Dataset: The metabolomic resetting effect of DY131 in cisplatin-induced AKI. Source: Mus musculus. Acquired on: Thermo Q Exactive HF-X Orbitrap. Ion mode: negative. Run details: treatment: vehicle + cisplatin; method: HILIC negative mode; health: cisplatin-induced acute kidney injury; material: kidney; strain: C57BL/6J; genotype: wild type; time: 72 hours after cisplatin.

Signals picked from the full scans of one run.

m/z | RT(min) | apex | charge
210.993 | 0.38 | 2.9e6 | -
215.001 | 0.41 | 8.4e6 | -
204.980 | 0.41 | 7.4e6 | -
178.965 | 0.41 | 3.1e6 | -
228.871 | 0.41 | 1.9e6 | -
226.874 | 0.41 | 1.7e6 | -
206.996 | 0.41 | 9.5e5 | -
187.006 | 0.42 | 3.8e8 | 1
172.990 | 0.42 | 2.9e8 | 1
93.033 | 0.42 | 1.1e7 | -
107.049 | 0.42 | 1.1e7 | -
194.942 | 0.42 | 3.6e6 | -
201.022 | 0.42 | 4.9e5 | -
465.302 | 0.44 | 1.0e8 | 1
239.996 | 0.44 | 3.8e6 | -
463.289 | 0.44 | 1.7e6 | -
119.034 | 0.44 | 9.4e5 | -
233.012 | 0.45 | 5.0e6 | -
325.183 | 0.47 | 1.2e7 | -
339.199 | 0.47 | 8.9e6 | -
79.956 | 0.47 | 4.1e6 | -
303.052 | 0.47 | 5.5e5 | -
212.001 | 0.48 | 8.8e8 | 1
311.168 | 0.48 | 9.3e6 | 1
297.152 | 0.48 | 3.3e6 | -
132.044 | 0.48 | 2.3e6 | -
291.959 | 0.48 | 1.5e6 | -
80.964 | 0.48 | 1.3e6 | -
217.016 | 0.50 | 6.8e7 | 1
137.060 | 0.50 | 1.3e6 | -
112.985 | 0.50 | 7.8e5 | -
165.040 | 0.51 | 7.4e6 | -
239.059 | 0.51 | 5.9e6 | -
223.028 | 0.51 | 4.3e6 | -
313.077 | 0.51 | 2.6e6 | -
114.935 | 0.51 | 1.2e6 | -
149.008 | 0.51 | 1.2e6 | -
297.046 | 0.51 | 1.0e6 | -
241.055 | 0.51 | 4.4e5 | -
116.906 | 0.53 | 5.2e7 | -
118.903 | 0.53 | 4.8e7 | -
120.900 | 0.53 | 1.7e7 | -
192.980 | 0.53 | 5.7e6 | -
247.028 | 0.53 | 9.9e5 | -
300.987 | 0.54 | 1.4e6 | -
196.975 | 0.54 | 8.4e5 | -
762.508 | 0.54 | 3.8e5 | -
135.970 | 0.56 | 2.2e6 | -
149.470 | 0.56 | 4.1e5 | -
119.975 | 0.57 | 4.8e6 | -
309.221 | 0.57 | 6.3e5 | -
99.019 | 0.57 | 4.2e5 | -
134.046 | 0.57 | 3.6e5 | -
285.222 | 0.57 | 3.2e5 | -
239.996 | 0.59 | 2.6e6 | -
406.263 | 0.59 | 1.6e6 | -
144.065 | 0.59 | 7.7e5 | -
865.501 | 0.60 | 6.0e7 | 1
110.975 | 0.60 | 5.1e7 | -
388.251 | 0.60 | 1.2e7 | -
153.981 | 0.60 | 5.0e6 | -
227.996 | 0.60 | 3.2e6 | -
206.971 | 0.60 | 2.5e6 | -
243.992 | 0.60 | 1.1e6 | -
95.951 | 0.60 | 6.2e5 | -
817.501 | 0.62 | 4.0e7 | 1
819.516 | 0.62 | 2.4e7 | 1
386.237 | 0.62 | 1.1e7 | -
793.500 | 0.62 | 9.1e6 | 1
362.236 | 0.62 | 7.3e6 | -
841.500 | 0.62 | 6.6e6 | -
795.514 | 0.62 | 4.3e6 | -
358.204 | 0.62 | 3.7e6 | -
222.933 | 0.62 | 1.8e6 | -
224.930 | 0.62 | 1.5e6 | -
236.059 | 0.62 | 1.2e6 | -
182.045 | 0.62 | 1.1e6 | -
174.022 | 0.62 | 6.2e5 | -
200.885 | 0.62 | 5.5e5 | -
198.888 | 0.62 | 4.2e5 | -
279.232 | 0.63 | 1.8e8 | 1
281.248 | 0.63 | 1.7e8 | 1
255.232 | 0.63 | 1.6e8 | 1
327.232 | 0.63 | 4.9e7 | 1
303.232 | 0.63 | 4.8e7 | 1
283.264 | 0.63 | 4.4e7 | 1
769.500 | 0.63 | 3.2e7 | 1
771.515 | 0.63 | 2.9e7 | 1
253.216 | 0.63 | 2.9e7 | -
773.532 | 0.63 | 1.4e7 | -
249.007 | 0.63 | 1.4e7 | 1
251.201 | 0.63 | 8.3e6 | -
301.217 | 0.63 | 8.2e6 | 1
227.201 | 0.63 | 6.9e6 | -
329.248 | 0.63 | 6.8e6 | -
277.216 | 0.63 | 6.5e6 | 1
746.506 | 0.63 | 4.6e6 | -
331.263 | 0.63 | 3.9e6 | -
199.169 | 0.63 | 2.3e6 | -
223.170 | 0.63 | 2.0e6 | -
241.216 | 0.63 | 1.4e6 | -
267.233 | 0.63 | 1.3e6 | -
443.152 | 0.63 | 1.2e6 | -
373.295 | 0.63 | 1.1e6 | -
171.138 | 0.63 | 5.0e5 | -
151.039 | 0.63 | 4.2e5 | -
254.981 | 0.65 | 3.1e8 | 1
175.023 | 0.65 | 1.7e7 | -
864.574 | 0.66 | 2.1e6 | -
850.595 | 0.66 | 1.9e6 | -
87.007 | 0.66 | 1.0e6 | -
96.959 | 0.66 | 5.6e5 | -
840.574 | 0.68 | 1.2e6 | 1
762.508 | 0.68 | 6.5e5 | -
844.603 | 0.68 | 5.0e5 | -
765.524 | 0.68 | 4.8e5 | -
159.029 | 0.68 | 4.4e5 | -
789.526 | 0.68 | 3.1e5 | -
311.168 | 0.69 | 4.1e5 | -
226.986 | 0.71 | 6.2e5 | -
263.023 | 0.74 | 1.0e7 | 1
483.116 | 0.74 | 5.8e5 | -
867.508 | 0.74 | 4.9e5 | -
399.274 | 0.74 | 3.4e5 | -
269.248 | 0.75 | 7.5e5 | -
397.258 | 0.75 | 5.3e5 | 1
375.221 | 0.75 | 3.3e5 | -
255.232 | 0.77 | 9.7e7 | 1
253.217 | 0.77 | 1.7e7 | 1
817.501 | 0.77 | 3.8e6 | 1
277.216 | 0.77 | 3.5e6 | -
819.517 | 0.77 | 1.9e6 | 1
793.501 | 0.77 | 9.4e5 | 1
373.259 | 0.77 | 5.8e5 | -
351.220 | 0.77 | 4.9e5 | -
795.515 | 0.77 | 4.0e5 | -
791.485 | 0.77 | 3.8e5 | -
251.201 | 0.78 | 6.3e6 | 1
769.500 | 0.78 | 4.8e6 | 1
771.515 | 0.78 | 4.5e6 | 1
95.951 | 0.78 | 2.3e6 | -
112.954 | 0.78 | 1.9e6 | -
242.012 | 0.78 | 1.6e6 | -
241.216 | 0.78 | 1.4e6 | -
116.927 | 0.78 | 4.0e5 | -
121.028 | 0.78 | 3.7e5 | -
227.201 | 0.80 | 1.1e7 | 1
225.185 | 0.80 | 3.1e6 | -
135.944 | 0.80 | 3.1e6 | -
223.170 | 0.80 | 2.7e6 | -
137.939 | 0.80 | 1.3e6 | -
249.185 | 0.80 | 1.2e6 | -
233.939 | 0.80 | 5.6e5 | -
235.936 | 0.80 | 3.9e5 | -
745.501 | 0.80 | 3.8e5 | -
325.183 | 0.80 | 3.1e5 | -
199.169 | 0.81 | 5.8e6 | 1
147.982 | 0.81 | 6.1e5 | -
126.935 | 0.81 | 4.3e5 | -
177.039 | 0.83 | 4.1e6 | 1
197.154 | 0.83 | 1.3e6 | -
127.998 | 0.83 | 8.3e5 | -
175.017 | 0.84 | 3.7e5 | -
171.138 | 0.86 | 1.8e6 | -
141.016 | 0.86 | 4.8e5 | -
155.000 | 0.87 | 1.4e6 | -
157.122 | 0.89 | 1.4e6 | -
265.056 | 0.90 | 4.2e5 | -
351.963 | 0.90 | 3.6e5 | -
114.018 | 0.92 | 3.4e6 | -
205.034 | 0.92 | 2.1e6 | 1
148.039 | 0.92 | 3.7e5 | -
293.063 | 0.93 | 5.0e6 | 1
163.039 | 0.93 | 3.8e5 | -
106.040 | 0.95 | 1.7e6 | 1
158.201 | 0.95 | 4.6e5 | -
211.047 | 0.95 | 3.0e5 | -
143.107 | 0.96 | 1.6e6 | -
140.985 | 0.96 | 1.2e6 | -
243.992 | 0.96 | 3.9e5 | -
816.577 | 0.98 | 1.1e6 | 1
358.241 | 0.98 | 3.5e5 | -
80.916 | 0.99 | 2.2e7 | -
78.918 | 0.99 | 1.8e7 | -
129.055 | 0.99 | 3.8e6 | 1
279.047 | 0.99 | 8.0e5 | -
483.115 | 0.99 | 6.0e5 | 1
797.534 | 0.99 | 3.2e5 | -
222.080 | 1.01 | 3.4e6 | 1
241.072 | 1.01 | 2.6e6 | -
121.039 | 1.01 | 2.6e6 | -
769.500 | 1.01 | 6.0e5 | 1
295.227 | 1.01 | 5.0e5 | -
627.500 | 1.01 | 3.7e5 | -
293.175 | 1.01 | 3.2e5 | -
740.522 | 1.01 | 3.1e5 | -
773.531 | 1.02 | 1.6e6 | 1
771.514 | 1.02 | 7.6e5 | -
164.034 | 1.02 | 7.2e5 | -
220.064 | 1.02 | 5.4e5 | 1
181.061 | 1.02 | 3.5e5 | -
739.511 | 1.02 | 3.2e5 | -
747.518 | 1.04 | 4.7e6 | 1
745.500 | 1.04 | 1.0e6 | -
145.013 | 1.04 | 5.5e5 | -
271.227 | 1.04 | 3.6e5 | -
244.137 | 1.04 | 3.2e5 | 1
210.007 | 1.05 | 4.6e5 | -
242.049 | 1.07 | 2.2e6 | -
850.594 | 1.07 | 1.3e6 | 1
209.066 | 1.07 | 8.4e5 | -
325.274 | 1.07 | 4.1e5 | 1
876.609 | 1.07 | 3.2e5 | 1
115.039 | 1.13 | 7.6e5 | -
181.016 | 1.13 | 5.0e5 | -
868.606 | 1.13 | 3.9e5 | 1
243.044 | 1.13 | 3.2e5 | -
207.050 | 1.16 | 5.7e5 | -
866.589 | 1.16 | 4.1e5 | -
208.064 | 1.18 | 1.1e6 | -
125.034 | 1.19 | 1.6e6 | -
115.075 | 1.19 | 1.2e6 | -
109.039 | 1.21 | 1.6e6 | 1
229.028 | 1.21 | 1.3e6 | 1
206.048 | 1.21 | 7.0e5 | -
865.576 | 1.21 | 5.7e5 | -
247.002 | 1.21 | 3.6e5 | -
124.006 | 1.21 | 3.0e5 | -
122.975 | 1.22 | 9.3e6 | -
244.046 | 1.22 | 2.6e6 | 1
236.059 | 1.22 | 2.1e6 | -
89.023 | 1.22 | 1.8e6 | 1
202.050 | 1.22 | 4.5e5 | -
299.258 | 1.22 | 3.8e5 | 1
101.023 | 1.22 | 3.3e5 | -
117.018 | 1.24 | 1.5e6 | 1
189.003 | 1.24 | 7.7e5 | -
161.008 | 1.24 | 3.4e5 | -
147.029 | 1.27 | 5.0e5 | -
287.007 | 1.28 | 4.3e6 | 1
864.572 | 1.28 | 1.1e6 | -
151.050 | 1.28 | 9.2e5 | -
211.071 | 1.28 | 5.8e5 | -
88.003 | 1.31 | 5.4e5 | -
370.988 | 1.31 | 4.1e5 | -
368.991 | 1.31 | 4.1e5 | -
127.039 | 1.33 | 7.3e5 | -
272.059 | 1.36 | 7.6e5 | 1
111.019 | 1.37 | 9.2e7 | 1
124.970 | 1.37 | 4.2e5 | -
238.075 | 1.39 | 9.6e5 | 1
192.032 | 1.39 | 6.9e5 | -
163.017 | 1.43 | 3.2e5 | -
258.044 | 1.46 | 5.1e5 | 1
194.048 | 1.49 | 2.3e6 | 1
142.013 | 1.51 | 1.1e6 | -
248.078 | 1.54 | 3.2e5 | 1
134.046 | 1.58 | 2.7e6 | -
241.082 | 1.58 | 1.4e6 | 1
356.103 | 1.58 | 4.2e5 | -
301.103 | 1.58 | 3.7e5 | -
171.102 | 1.60 | 5.7e6 | 1
279.232 | 1.61 | 7.3e5 | 1
750.541 | 1.61 | 5.9e5 | 1
774.543 | 1.61 | 4.5e5 | 1
111.019 | 1.63 | 8.6e6 | 1
129.018 | 1.63 | 4.6e6 | 1
766.539 | 1.63 | 3.1e6 | 1
764.522 | 1.63 | 2.8e6 | 1
135.970 | 1.63 | 1.9e6 | -
722.512 | 1.63 | 1.7e6 | 1
738.508 | 1.63 | 1.6e6 | 1
112.987 | 1.63 | 1.6e6 | -
233.029 | 1.63 | 1.4e6 | 1
746.511 | 1.63 | 1.3e6 | 1
255.232 | 1.63 | 1.2e6 | 1
748.527 | 1.63 | 1.2e6 | 1
772.527 | 1.63 | 1.2e6 | 1
762.507 | 1.63 | 1.1e6 | 1
101.023 | 1.63 | 1.1e6 | -
206.012 | 1.63 | 1.1e6 | -
149.046 | 1.63 | 9.9e5 | 1
145.013 | 1.63 | 8.7e5 | -
555.273 | 1.63 | 7.5e5 | 1
281.248 | 1.63 | 7.5e5 | 1
283.264 | 1.63 | 5.0e5 | 1
770.514 | 1.63 | 4.4e5 | 1
173.008 | 1.64 | 1.9e6 | 1
142.997 | 1.64 | 1.7e6 | -
788.520 | 1.64 | 1.2e6 | 1
87.007 | 1.64 | 1.0e6 | -
790.537 | 1.64 | 5.8e5 | 1
85.028 | 1.64 | 5.6e5 | -
786.508 | 1.64 | 4.9e5 | 1
175.023 | 1.64 | 3.5e5 | -
115.039 | 1.64 | 3.2e5 | -
509.289 | 1.64 | 3.2e5 | 1
192.032 | 1.66 | 1.3e6 | -
740.522 | 1.66 | 6.3e5 | 1
373.295 | 1.66 | 4.7e5 | 1
131.034 | 1.66 | 3.7e5 | -
190.053 | 1.66 | 3.3e5 | -
151.060 | 1.67 | 4.0e5 | -
187.133 | 1.67 | 3.7e5 | -
103.002 | 1.70 | 1.1e6 | -
75.007 | 1.70 | 4.2e5 | -
157.086 | 1.72 | 4.3e6 | 1
282.992 | 1.81 | 5.3e5 | 1
227.067 | 1.87 | 1.1e6 | 1
287.088 | 1.88 | 3.3e5 | 1
133.049 | 1.92 | 7.9e5 | -
205.028 | 1.98 | 8.0e5 | -
165.054 | 2.01 | 3.4e5 | -
842.589 | 2.05 | 6.2e5 | -
507.271 | 2.05 | 4.4e5 | 1
94.980 | 2.07 | 1.3e6 | -
121.028 | 2.07 | 9.2e5 | -
239.016 | 2.07 | 5.5e5 | -
208.027 | 2.16 | 8.7e6 | 1
124.006 | 2.16 | 1.7e6 | -
843.594 | 2.17 | 3.1e5 | -
140.009 | 2.19 | 1.3e6 | -
112.014 | 2.19 | 3.2e5 | -
97.003 | 2.20 | 4.4e5 | -
238.075 | 2.20 | 4.0e5 | -
137.985 | 2.22 | 4.1e6 | 1
183.015 | 2.22 | 3.4e5 | -
102.018 | 2.25 | 7.1e5 | -
137.034 | 2.26 | 8.1e5 | -
204.069 | 2.28 | 5.4e5 | -
87.007 | 2.29 | 1.5e7 | 1
816.577 | 2.29 | 1.8e6 | 1
190.035 | 2.29 | 8.5e5 | -
188.019 | 2.29 | 5.6e5 | -
844.608 | 2.29 | 5.3e5 | -
131.070 | 2.34 | 4.1e6 | 1
819.591 | 2.34 | 3.6e5 | -
99.007 | 2.38 | 2.5e6 | 1
177.039 | 2.38 | 1.0e6 | 1
180.999 | 2.38 | 7.3e5 | 1
210.043 | 2.40 | 7.9e6 | 1
792.577 | 2.46 | 5.6e5 | -
159.029 | 2.46 | 5.0e5 | -
147.065 | 2.49 | 3.8e5 | -
141.016 | 2.53 | 8.4e5 | -
202.071 | 2.53 | 3.6e5 | -
154.025 | 2.56 | 5.1e5 | -
197.031 | 2.58 | 2.0e7 | 1
300.039 | 2.58 | 2.4e6 | 1
165.004 | 2.58 | 7.8e5 | -
113.023 | 2.58 | 4.6e5 | -
114.935 | 2.58 | 3.7e5 | -
149.044 | 2.61 | 1.2e6 | 1
209.066 | 2.61 | 7.7e5 | -
152.082 | 2.63 | 3.1e5 | -
106.980 | 2.64 | 9.9e5 | -
124.990 | 2.66 | 1.1e8 | 1
94.980 | 2.66 | 3.3e6 | -
79.956 | 2.66 | 1.2e6 | -
874.595 | 2.66 | 5.5e5 | 1
555.273 | 2.67 | 2.0e6 | 1
99.044 | 2.67 | 8.0e5 | -
772.528 | 2.69 | 3.1e6 | 1
93.033 | 2.69 | 5.0e5 | -
244.976 | 2.70 | 1.7e6 | 1
770.513 | 2.70 | 1.1e6 | 1
848.581 | 2.70 | 3.2e5 | -
531.271 | 2.70 | 3.0e5 | -
748.525 | 2.71 | 1.9e6 | 1
876.609 | 2.71 | 1.2e6 | 1
750.541 | 2.71 | 1.2e6 | 1
824.582 | 2.71 | 4.3e5 | 1
746.512 | 2.73 | 2.7e6 | 1
892.607 | 2.73 | 6.7e5 | 1
890.591 | 2.73 | 5.7e5 | 1
888.575 | 2.73 | 3.7e5 | 1
117.054 | 2.74 | 1.7e7 | 1
850.594 | 2.76 | 4.0e6 | 1
722.512 | 2.76 | 3.5e6 | 1
868.605 | 2.76 | 1.3e6 | 1
509.289 | 2.76 | 1.1e6 | 1
864.572 | 2.77 | 5.1e6 | 1
788.521 | 2.77 | 2.6e6 | 1
840.577 | 2.79 | 3.3e6 | 1
790.538 | 2.79 | 1.1e6 | 1
826.594 | 2.79 | 6.3e5 | 1
766.537 | 2.80 | 7.8e6 | 1
764.523 | 2.80 | 6.5e6 | 1
786.506 | 2.80 | 8.9e5 | 1
724.525 | 2.80 | 8.0e5 | 1
842.589 | 2.82 | 3.0e6 | 1
762.507 | 2.82 | 3.0e6 | 1
844.608 | 2.82 | 2.4e6 | 1
507.271 | 2.82 | 1.9e6 | 1
738.508 | 2.83 | 4.4e6 | 1
736.492 | 2.85 | 6.1e5 | -
802.594 | 2.85 | 6.0e5 | 1
814.558 | 2.85 | 4.2e5 | -
816.577 | 2.86 | 8.0e6 | 1
740.521 | 2.88 | 2.1e6 | 1
